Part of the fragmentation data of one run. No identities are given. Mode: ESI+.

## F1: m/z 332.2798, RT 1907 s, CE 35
+++ (>30%): [314.290]
+ (<10%): [296.272 132.096]

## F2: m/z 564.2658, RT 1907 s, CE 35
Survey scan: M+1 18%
+++ (>30%): [393.008]
++ (10-30%): [542.889 534.584 471.731 374.956 213.045]
+ (<10%): [545.924 536.874 410.810 356.924 291.129]

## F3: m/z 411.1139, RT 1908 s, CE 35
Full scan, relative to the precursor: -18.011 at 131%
+++ (>30%): [394.999]
++ (10-30%): [396.093 393.258 392.384 366.849]
+ (<10%): [383.981 383.073 379.239 375.917 374.769 365.230 355.042 336.906 325.094]

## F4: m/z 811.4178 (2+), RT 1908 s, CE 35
+++ (>30%): [736.577]
++ (10-30%): [1164.517 788.132 737.471 722.627 680.500 679.801 666.201]
+ (<10%): [1221.508 1165.582 1065.463 801.703 793.607 789.037]

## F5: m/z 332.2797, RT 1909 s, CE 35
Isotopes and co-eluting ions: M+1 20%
+++ (>30%): [314.289]
+ (<10%): [296.331 132.133]

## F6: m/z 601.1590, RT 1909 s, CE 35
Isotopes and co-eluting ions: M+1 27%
+++ (>30%): [465.062]
++ (10-30%): [583.075 515.152 378.992]
+ (<10%): [464.292 456.848 446.982 413.172 404.897 318.914]

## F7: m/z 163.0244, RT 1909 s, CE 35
+++ (>30%): [121.045 81.043]
+ (<10%): [119.081 91.020 87.013 73.087]

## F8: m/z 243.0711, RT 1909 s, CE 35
+++ (>30%): [225.145 202.028]
+ (<10%): [233.967 219.871 210.906 197.161 186.129]

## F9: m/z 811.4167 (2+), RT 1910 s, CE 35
+++ (>30%): [736.996 736.310 680.054]
++ (10-30%): [1221.539 1165.559 1164.559 1065.458 793.587 788.138 722.654 680.991 666.078]
+ (<10%): [994.384 801.733]

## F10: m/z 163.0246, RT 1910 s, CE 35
+++ (>30%): [121.043 81.087]
+ (<10%): [119.031 91.074 87.012 73.059]

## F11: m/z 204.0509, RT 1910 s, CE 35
+++ (>30%): [194.942 182.801 176.984 176.007 162.935]
++ (10-30%): [189.003 186.047 169.108 166.993 161.123 156.141 137.973]
+ (<10%): [194.198 168.061]

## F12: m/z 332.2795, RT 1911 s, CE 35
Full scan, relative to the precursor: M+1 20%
+++ (>30%): [314.317]
+ (<10%): [296.254 132.056]

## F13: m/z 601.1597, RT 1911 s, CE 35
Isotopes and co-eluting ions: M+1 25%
+++ (>30%): [464.881]
++ (10-30%): [583.156 515.012 413.111 379.069]
+ (<10%): [557.222 555.673 479.071 456.993 404.983 318.951]

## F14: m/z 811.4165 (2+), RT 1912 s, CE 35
+++ (>30%): [736.614 680.026]
++ (10-30%): [1164.551 788.640 787.851 737.489 680.944]
+ (<10%): [1221.554 1165.555 1065.484 793.260 728.081 722.473 666.514]

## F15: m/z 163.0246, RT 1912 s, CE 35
+++ (>30%): [121.018 81.082]
+ (<10%): [119.000 113.059 91.008 87.036 73.106]

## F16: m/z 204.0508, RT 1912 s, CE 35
+++ (>30%): [192.185 182.964 176.070]
++ (10-30%): [196.021 195.119 193.968 189.215 178.893 176.994 173.872 167.155 166.016 162.048 107.082]

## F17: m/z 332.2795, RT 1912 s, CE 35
+++ (>30%): [314.292]
+ (<10%): [296.268 132.041]

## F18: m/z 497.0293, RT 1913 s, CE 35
+++ (>30%): [479.190 478.153 407.171]
++ (10-30%): [487.458 481.917 481.050 480.350 456.011 455.335 450.723 423.005 416.477 364.799 329.034]

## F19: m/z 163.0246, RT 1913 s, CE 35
+++ (>30%): [120.950 81.049]
+ (<10%): [119.019 113.110 91.056 87.104 73.088]

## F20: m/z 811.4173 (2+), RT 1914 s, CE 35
+++ (>30%): [736.589 680.110]
++ (10-30%): [1165.508 1164.505 788.051 737.469 666.517]
+ (<10%): [1221.594 1065.464 793.127 723.079 722.348 681.052 665.823]

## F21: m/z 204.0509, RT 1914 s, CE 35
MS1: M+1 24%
+++ (>30%): [191.987 183.048 176.947 175.984]
++ (10-30%): [196.147 195.125 194.023 185.989 170.070 168.032 163.019 161.203 156.116]
+ (<10%): [180.122]

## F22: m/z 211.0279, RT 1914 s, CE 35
+++ (>30%): [195.107 193.104 190.215]
++ (10-30%): [199.101 196.083 183.048 182.213 169.174]
+ (<10%): [174.970 169.988 167.133 151.172 122.955 113.862]

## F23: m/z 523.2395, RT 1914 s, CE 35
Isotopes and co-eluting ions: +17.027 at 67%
+++ (>30%): [505.038 481.772 360.966 312.807 310.943]
++ (10-30%): [507.604 490.764 457.249 359.116]
+ (<10%): [511.274 506.940 504.277 472.701 419.047]

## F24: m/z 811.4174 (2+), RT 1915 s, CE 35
+++ (>30%): [736.587 680.090]
++ (10-30%): [1164.545 788.654 737.492 722.657 681.066 666.001]
+ (<10%): [1222.635 1221.572 1165.520 1065.533 793.777 787.830]

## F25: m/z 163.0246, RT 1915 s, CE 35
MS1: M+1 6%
+++ (>30%): [120.948]
+ (<10%): [119.001 113.037 87.076]

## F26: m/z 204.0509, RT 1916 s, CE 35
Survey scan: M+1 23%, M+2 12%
+++ (>30%): [186.061 183.124 177.090 176.072 168.096 165.852]
++ (10-30%): [193.081 188.107 166.956 162.977 161.868 132.982 129.976]
+ (<10%): [143.965]

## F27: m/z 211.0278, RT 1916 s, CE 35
+++ (>30%): [194.995]
++ (10-30%): [196.155 193.210 189.946 182.209 169.137 165.097]
+ (<10%): [202.955 183.120 170.109 162.808 149.164 140.994 127.109]

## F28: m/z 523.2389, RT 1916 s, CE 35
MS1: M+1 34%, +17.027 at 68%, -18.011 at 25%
+++ (>30%): [507.104 504.882 502.935 481.901 361.142 359.055 312.930 311.063]
++ (10-30%): [486.162 476.745 457.324 449.091 312.310 283.107]

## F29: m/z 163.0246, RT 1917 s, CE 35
+++ (>30%): [120.929 81.111]
+ (<10%): [119.026 113.086 91.072]

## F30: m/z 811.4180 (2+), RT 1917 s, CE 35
+++ (>30%): [737.011 736.302 680.067]
++ (10-30%): [1165.538 1164.538 1065.506 801.753 793.539 788.074 722.680 681.027 666.240]
+ (<10%): [1221.581 1066.578]

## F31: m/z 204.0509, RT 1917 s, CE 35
+++ (>30%): [182.807 177.112 176.175]
++ (10-30%): [195.105 189.059 185.998 185.015 179.003 174.021 169.193 166.036 162.964 162.065 158.024]

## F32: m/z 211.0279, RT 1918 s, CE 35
+++ (>30%): [196.917 196.119 195.104 193.183 190.161]
++ (10-30%): [202.235 191.067 183.026 182.170 170.075 169.104 151.089 141.094 134.944]

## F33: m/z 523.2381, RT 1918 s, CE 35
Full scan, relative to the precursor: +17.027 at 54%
+++ (>30%): [506.811 505.041 481.795 312.970 311.020]
++ (10-30%): [513.850 502.904 486.757 485.724 457.778 415.661 361.017 358.910 314.835]

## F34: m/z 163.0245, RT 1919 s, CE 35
+++ (>30%): [120.981]
+ (<10%): [119.038 91.098]

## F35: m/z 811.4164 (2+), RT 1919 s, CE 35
+++ (>30%): [736.584 680.104]
++ (10-30%): [1165.538 1164.554 788.132 737.480 681.032 666.104]
+ (<10%): [1221.554 1065.460 801.740 793.141 723.151 722.349]

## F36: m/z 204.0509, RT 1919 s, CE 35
+++ (>30%): [194.929 183.008 176.051]
++ (10-30%): [191.883 186.075 179.120 177.064 174.843 169.039 168.070 162.826 156.024 129.065]
+ (<10%): [138.043]

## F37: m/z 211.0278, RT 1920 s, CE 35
+++ (>30%): [194.975 189.989]
++ (10-30%): [197.200 196.203 193.228 183.005 182.070 179.126 169.952 169.038 168.144 155.074]
+ (<10%): [141.138 133.148]

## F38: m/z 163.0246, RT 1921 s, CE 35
+++ (>30%): [120.927]
+ (<10%): [119.005 91.101 73.037]

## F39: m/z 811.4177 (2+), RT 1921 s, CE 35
+++ (>30%): [737.019 736.308 680.093]
++ (10-30%): [1165.550 1164.541 1065.502 793.608 788.144 722.640 681.009 666.529]
+ (<10%): [1221.491 801.769 665.789]

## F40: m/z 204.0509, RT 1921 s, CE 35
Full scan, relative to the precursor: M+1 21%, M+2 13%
+++ (>30%): [193.869 192.004 182.967 177.064 176.091 169.032 158.113]
++ (10-30%): [195.245 189.085 186.085 175.146 166.183 159.942 124.940]

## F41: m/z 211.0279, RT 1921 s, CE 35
+++ (>30%): [196.204 194.974 193.055 189.982]
++ (10-30%): [183.185 181.163 169.947 165.109 150.963 134.901]
+ (<10%): [197.211 179.100 168.160 141.135]

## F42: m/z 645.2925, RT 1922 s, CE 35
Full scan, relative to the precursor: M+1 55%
+++ (>30%): [627.173]
+ (<10%): [595.183]

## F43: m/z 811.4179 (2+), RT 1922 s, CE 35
+++ (>30%): [736.584 680.101]
++ (10-30%): [1164.577 788.530 737.468 722.631 666.080]
+ (<10%): [1221.615 1165.591 1065.484 801.755 793.185 787.843 681.053]

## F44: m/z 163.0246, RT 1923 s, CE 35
+++ (>30%): [120.961]
++ (10-30%): [72.974]
+ (<10%): [119.073 113.124 91.107 87.066]

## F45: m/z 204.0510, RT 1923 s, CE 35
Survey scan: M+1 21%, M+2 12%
+++ (>30%): [191.840 186.042 182.913 177.086 175.955]
++ (10-30%): [174.136 170.020 169.002 167.973 163.102 160.106 139.932 138.067]
+ (<10%): [195.154]

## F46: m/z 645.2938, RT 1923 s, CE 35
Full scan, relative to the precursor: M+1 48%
+++ (>30%): [627.129]
+ (<10%): [595.145]

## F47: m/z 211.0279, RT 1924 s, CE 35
+++ (>30%): [195.122 193.145 190.163]
++ (10-30%): [196.923 196.109 183.238 170.004 169.115]
+ (<10%): [191.149 166.992 165.170 155.156 145.074 141.170]

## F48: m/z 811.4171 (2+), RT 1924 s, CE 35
+++ (>30%): [737.056 736.395 680.108]
++ (10-30%): [1165.546 1164.519 1065.465 801.764 793.508 788.087 722.592 681.036 666.046]
+ (<10%): [1221.559 788.988]

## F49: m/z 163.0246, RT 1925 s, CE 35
+++ (>30%): [120.974]
++ (10-30%): [72.987]
+ (<10%): [119.098 113.102 91.040 87.114]

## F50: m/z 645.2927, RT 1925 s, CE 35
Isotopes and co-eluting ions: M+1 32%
+++ (>30%): [627.164]
+ (<10%): [595.278]

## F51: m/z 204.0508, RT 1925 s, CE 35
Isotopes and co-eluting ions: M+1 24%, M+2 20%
+++ (>30%): [177.013 176.105]
++ (10-30%): [195.023 194.082 169.069 168.073 167.170 166.014 163.999 162.993 140.089]
+ (<10%): [186.188 179.094 158.050]

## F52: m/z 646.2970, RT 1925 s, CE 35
+++ (>30%): [628.218 627.323]
+ (<10%): [596.305]

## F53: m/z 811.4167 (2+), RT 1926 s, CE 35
+++ (>30%): [736.605]
++ (10-30%): [1164.567 788.428 737.571 722.612 680.507 679.820 666.039]
+ (<10%): [1221.457 1165.556 1065.490 801.695 793.577 787.812]

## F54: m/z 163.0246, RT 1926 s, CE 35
+++ (>30%): [121.016 73.024]
++ (10-30%): [112.987 81.032]
+ (<10%): [119.020 91.063 87.084]

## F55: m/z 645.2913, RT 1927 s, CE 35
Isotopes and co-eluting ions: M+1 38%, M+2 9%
+++ (>30%): [627.164]
+ (<10%): [595.122]

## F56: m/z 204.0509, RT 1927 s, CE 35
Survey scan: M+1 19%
+++ (>30%): [183.032 177.063 176.004]
++ (10-30%): [192.177 188.985 173.919 169.003 168.068 166.033 162.966 162.028 159.922]
+ (<10%): [195.034 136.159]

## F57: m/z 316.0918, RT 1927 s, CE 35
+++ (>30%): [298.269 297.271 280.263]
++ (10-30%): [288.113 279.084 241.267]
+ (<10%): [274.973 272.927 261.054 211.181 116.032]

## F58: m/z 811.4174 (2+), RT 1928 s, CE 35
+++ (>30%): [736.621]
++ (10-30%): [1164.551 788.120 737.557 722.622 680.483 679.832 666.077]
+ (<10%): [1221.551 1165.573 1065.512 801.812 793.095 789.055]

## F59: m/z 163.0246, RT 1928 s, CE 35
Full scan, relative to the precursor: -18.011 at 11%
+++ (>30%): [120.933 73.069]
++ (10-30%): [113.017 81.042]
+ (<10%): [118.998 91.097 89.006 87.123]

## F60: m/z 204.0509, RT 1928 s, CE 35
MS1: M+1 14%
+++ (>30%): [176.055 163.029]
++ (10-30%): [195.804 189.160 186.061 176.919 161.968]
+ (<10%): [195.098 178.050 169.120 168.123 158.040 155.990 140.183]

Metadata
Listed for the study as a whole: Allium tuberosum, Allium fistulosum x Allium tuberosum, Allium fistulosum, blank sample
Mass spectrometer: LTQ-FT (Thermo Fisher Scientific)
Sample: tissue: leaf; cultivar: Nakamidori; organism: Allium fistulosum x Allium tuberosum
Data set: Comaparaive metabolite analysis of three Allium species
Accession: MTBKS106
